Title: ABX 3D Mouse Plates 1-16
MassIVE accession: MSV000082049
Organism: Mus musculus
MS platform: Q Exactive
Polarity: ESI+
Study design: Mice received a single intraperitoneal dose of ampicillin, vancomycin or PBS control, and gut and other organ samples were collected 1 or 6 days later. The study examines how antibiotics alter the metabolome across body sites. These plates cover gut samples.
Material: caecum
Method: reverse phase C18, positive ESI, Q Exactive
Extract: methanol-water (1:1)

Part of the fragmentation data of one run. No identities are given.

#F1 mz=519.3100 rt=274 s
86.0965 30
148.0042 43
447.2940 869
448.2979 77
519.3150 999

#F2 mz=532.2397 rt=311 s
55.0004 27
84.0448 27
86.0966 39
112.0152 31
159.8205 28
160.0347 999
273.1174 307
329.2010 33
386.2058 175
413.2941 32
532.2409 850

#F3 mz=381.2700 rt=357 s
64.0028 55
68.9226 47
116.0343 255
145.0611 999
381.2740 124

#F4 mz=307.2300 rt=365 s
67.0551 38
71.0860 90
81.0700 76
93.0702 41
95.0856 75
107.0861 74
109.0651 196
136.1799 39
165.1278 999
220.9072 73
283.2322 43
289.2160 79
307.2270 762

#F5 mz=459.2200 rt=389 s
55.9919 23
78.0985 27
88.8858 24
136.9315 42
152.1297 23
154.9420 197
172.9526 721
190.9636 300
191.0005 31
203.7959 26
210.9685 97
228.9793 55
256.0596 22
314.2888 26
403.1958 38
441.2074 352
459.2189 999

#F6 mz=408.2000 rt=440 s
67.0544 29
95.0850 44
333.1515 134
334.1621 159
335.1677 999

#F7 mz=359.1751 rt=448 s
87.0595 33
106.8752 37
155.1048 40
207.0375 34
317.1794 999
318.1812 402
335.1894 257
336.1943 85
341.7108 47

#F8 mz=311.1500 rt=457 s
116.9845 92
131.0004 319
140.9848 94
143.0004 221
145.0160 103
149.0107 49
153.0214 92
155.0006 73
157.0162 206
161.0110 24
167.0373 113
169.0161 58
170.9955 192
171.0321 90
174.9903 606
181.0522 125
183.0318 51
185.0111 488
185.0475 67
189.0060 999
190.0093 23
191.0014 22
195.0676 107
199.0265 280
203.0215 494
207.0682 25
209.0841 66
213.0427 77
217.0374 61
225.0428 52
227.0571 22
239.0578 25
241.0735 22
308.1389 49
309.1363 118
311.1537 25

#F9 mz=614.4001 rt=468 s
55.9350 117
72.9375 70
90.9480 98
108.9587 38
129.9714 45
131.9870 48
151.9770 75
155.9873 38
165.9720 71
183.9827 60
229.0692 31
237.0565 24
238.0663 38
251.0739 32
255.0680 72
256.0746 42
263.0738 41
264.0798 35
269.0842 38
275.0734 163
276.0801 43
277.0888 158
278.0962 107
289.0893 63
291.1043 53
295.0993 94
330.1283 53
332.1427 171
334.1594 999
335.1636 133
431.2617 34

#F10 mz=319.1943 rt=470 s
56.9654 138
67.0545 9
76.0944 8
128.9863 10
145.0265 9
319.1948 999

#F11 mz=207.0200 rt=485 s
113.9643 42
115.9643 999
116.9726 71
133.9749 494
156.9910 22
165.1137 24
165.9913 66
184.0018 133

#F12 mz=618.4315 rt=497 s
55.9350 304
59.0496 124
59.9964 50
71.9299 84
72.9376 134
90.9479 394
129.9715 246
131.9876 59
133.9666 63
141.9709 63
147.9824 70
151.9771 304
154.9806 71
155.9870 80
165.9714 82
170.0035 75
183.9826 92
187.9772 66
201.9913 83
202.8517 62
237.0588 99
238.0658 338
251.0741 251
252.0811 284
255.0673 225
256.0760 301
269.0839 360
270.0914 319
283.0998 126
297.1148 63
334.1600 365
335.1615 75
336.1754 999
354.1866 79
601.7931 63

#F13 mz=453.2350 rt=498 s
51.9333 70
62.9822 303
63.0707 60
97.0606 66
123.9071 75
124.9377 167
138.9787 73
156.9638 344
421.2103 745
453.2358 999

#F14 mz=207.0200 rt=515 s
113.9636 68
115.9643 999
116.9724 74
124.0879 38
133.9749 454
165.1138 49
165.9910 59
184.0024 101

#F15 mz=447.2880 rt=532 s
86.0968 61
113.8761 27
118.0058 25
119.0675 28
157.9703 31
184.0737 999
184.8887 49
187.0370 528
338.1703 30
447.2874 116

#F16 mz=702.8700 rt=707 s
90.9768 477
158.9644 551
184.0737 58
226.9520 999
294.9389 43
362.9272 151
430.9140 25

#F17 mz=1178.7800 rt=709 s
90.9768 325
145.1050 57
158.9642 453
175.1606 61
226.9517 999
294.9348 58
328.2286 84
415.3826 61
420.3680 59
430.9159 271
454.6723 63
493.8929 75
574.1180 70
612.9234 62
1152.0131 96
1152.3025 68

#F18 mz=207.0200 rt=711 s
115.9643 999
116.9724 67
133.9749 446
156.9911 39
165.9914 64
184.0019 120
